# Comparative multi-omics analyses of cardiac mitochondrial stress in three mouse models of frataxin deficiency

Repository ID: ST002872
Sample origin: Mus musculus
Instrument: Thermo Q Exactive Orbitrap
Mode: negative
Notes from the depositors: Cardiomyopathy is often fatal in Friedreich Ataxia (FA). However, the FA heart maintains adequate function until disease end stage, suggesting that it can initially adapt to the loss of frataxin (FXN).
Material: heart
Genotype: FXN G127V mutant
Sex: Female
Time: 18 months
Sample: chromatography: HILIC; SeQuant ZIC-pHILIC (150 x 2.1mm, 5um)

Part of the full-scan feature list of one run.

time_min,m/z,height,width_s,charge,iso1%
13.31,71.014,2.5e5,23,-,-
13.33,75.009,7.7e5,138,-,-
13.33,393.044,5.2e5,12,1,10
13.33,622.080,2.2e5,12,1,21
13.41,259.022,3.0e7,15,1,7
13.41,89.024,4.5e6,16,-,-
13.41,141.017,1.1e6,6,-,-
13.41,565.047,6.5e5,16,-,-
13.41,779.081,5.0e5,12,1,21
13.41,199.001,2.3e5,15,-,-
13.41,341.025,1.9e5,21,1,11
13.43,519.051,5.9e6,14,1,15
13.43,356.999,1.5e6,23,1,7
13.47,128.035,3.4e6,247,-,-
13.47,134.047,1.1e6,249,-,-
13.49,122.025,3.2e5,38,-,-
13.49,155.002,2.5e5,55,-,-
13.49,358.948,2.1e5,14,1,16
13.56,402.995,2.4e5,17,1,11
13.56,467.044,2.1e5,13,1,14
13.58,505.988,5.1e5,28,1,13
13.64,89.024,4.2e6,5,-,-
13.66,112.052,1.6e6,70,-,-
13.66,207.014,1.5e6,19,1,7
13.69,135.030,3.4e6,22,1,4
13.71,194.946,3.5e5,48,-,-
13.73,152.986,2.0e5,17,-,-
13.75,89.024,4.1e6,5,-,-
13.86,611.144,9.9e5,14,1,26
13.86,305.069,9.4e5,14,2,23
13.88,122.025,3.0e5,17,-,-
13.90,191.020,4.8e5,61,-,-
14.06,184.985,3.5e5,22,1,4
14.06,178.973,2.1e5,55,-,-
14.19,89.024,4.3e6,17,-,-
14.19,332.030,1.6e6,16,2,24
14.19,88.004,1.1e6,70,-,-
14.21,665.068,7.6e5,16,1,21
14.30,289.068,9.8e5,13,1,11
14.30,271.057,2.6e5,12,1,11
